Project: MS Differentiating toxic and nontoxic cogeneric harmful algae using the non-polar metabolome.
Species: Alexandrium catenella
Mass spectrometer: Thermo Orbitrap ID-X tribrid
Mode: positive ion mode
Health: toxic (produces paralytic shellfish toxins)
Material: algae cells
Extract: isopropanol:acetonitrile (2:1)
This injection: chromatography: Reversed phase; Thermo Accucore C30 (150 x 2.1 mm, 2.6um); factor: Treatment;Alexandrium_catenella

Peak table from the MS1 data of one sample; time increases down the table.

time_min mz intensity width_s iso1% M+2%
6.91 938.780 5.5e5 10 71 -
6.91 864.729 4.6e5 4 - -
6.91 870.718 4.4e5 4 - -
6.91 1166.865 2.1e6 3 65 34
6.91 953.763 1.7e6 4 - -
6.91 1172.906 1.2e6 3 58 -
6.91 942.755 1.1e6 4 63 -
6.91 770.630 8.4e5 3 39 -
6.91 913.689 7.9e5 4 75 -
6.92 1010.781 3.3e6 8 76 20
6.92 978.812 1.7e6 4 88 -
6.92 1052.791 1.1e6 7 68 -
6.92 955.722 9.9e5 3 - -
6.92 992.828 8.9e5 3 91 -
6.92 954.719 8.3e5 3 - -
6.92 863.616 7.1e5 4 - -
6.92 1003.816 4.6e5 4 - -
6.92 1055.847 4.1e5 6 - -
6.93 932.734 1.5e6 6 64 -
6.93 1003.779 1.1e6 7 - -
6.93 920.312 5.9e5 2 77 -
6.93 436.342 5.2e5 8 - -
6.93 1666.459 5.0e5 3 103 75
6.93 1179.919 4.0e5 4 - -
6.94 1192.881 3.3e6 3 56 33
6.94 905.685 2.7e6 7 70 21
6.94 860.734 2.1e6 3 58 -
6.94 371.316 1.8e6 25 20 -
6.94 971.810 1.6e6 6 - -
6.94 970.807 1.6e6 7 - -
6.94 834.718 1.4e6 3 48 -
6.94 780.629 1.2e6 5 47 -
6.94 984.823 1.1e6 6 - -
6.94 976.760 9.0e5 7 - -
6.94 994.786 6.5e5 3 - -
6.94 279.159 6.2e5 33 - -
6.94 361.222 5.9e5 4 - -
6.94 1202.917 5.0e5 8 - -
6.94 1047.807 4.8e5 4 - -
6.94 986.829 4.4e5 4 - -
6.94 915.648 4.1e5 3 - -
6.94 916.651 3.9e5 3 - -
6.95 982.750 3.4e6 4 74 -
6.95 996.823 2.7e6 6 67 21
6.95 968.770 2.5e6 4 80 46
6.95 889.632 1.9e6 6 78 -
6.95 794.687 1.5e6 4 55 -
6.95 1209.908 8.7e5 3 65 -
6.95 980.770 8.1e5 4 69 -
6.95 768.672 7.8e5 3 53 -
6.95 553.441 7.7e5 4 - -
6.95 1116.880 4.7e5 3 - -
6.95 1214.863 4.5e5 2 - -
6.95 987.705 4.4e5 6 55 -
6.95 972.708 4.2e5 3 - -
6.96 954.755 4.0e6 4 64 -
6.96 1008.765 1.7e6 4 74 -
6.96 479.392 1.4e6 14 - -
6.96 1052.828 1.1e6 4 66 -
6.96 810.719 1.0e6 4 48 -
6.96 173.449 7.6e5 10 - -
6.96 1066.843 7.0e5 5 64 -
6.97 1044.802 3.8e6 3 59 -
6.97 965.663 3.2e6 4 78 -
6.97 988.739 2.0e6 4 - -
6.97 1010.838 1.8e6 6 60 -
6.97 796.645 1.1e6 4 42 -
6.97 949.711 8.3e5 3 - -
6.97 948.708 8.0e5 4 - -
6.97 1078.843 5.4e5 4 100 -
6.97 1415.116 5.2e5 5 - -
6.97 1271.001 4.9e5 4 56 -
6.97 896.677 4.8e5 3 71 -
6.97 948.677 4.3e5 3 - -
6.98 946.771 4.1e6 4 61 -
6.98 1082.309 3.9e6 3 71 56
6.98 1081.308 3.4e6 3 - -
6.98 1016.849 2.9e6 4 84 21
6.98 948.786 2.6e6 4 81 20
6.98 925.711 2.2e6 4 71 -
6.98 1030.865 1.9e6 3 77 24
6.98 976.817 1.4e6 4 69 -
6.98 1313.048 1.3e6 4 81 40
6.98 890.724 1.0e6 3 55 -
6.98 840.729 9.7e5 4 62 -
6.98 886.741 9.0e5 8 - -
6.98 1416.120 7.5e5 3 57 -
6.98 985.826 7.3e5 6 - -
6.98 1095.324 6.2e5 3 81 68
6.98 1082.328 5.9e5 2 64 -
6.98 876.710 5.7e5 3 - -
6.98 861.670 5.3e5 6 - -
6.98 1777.333 5.1e5 3 - -
6.98 940.760 5.0e5 8 - -
6.98 1373.069 4.7e5 3 91 -
6.98 969.831 4.6e5 3 - -
6.98 549.488 4.3e5 12 - -
6.99 839.616 4.0e6 4 70 26
6.99 862.692 3.7e6 3 63 19
6.99 1218.948 2.6e6 4 80 35
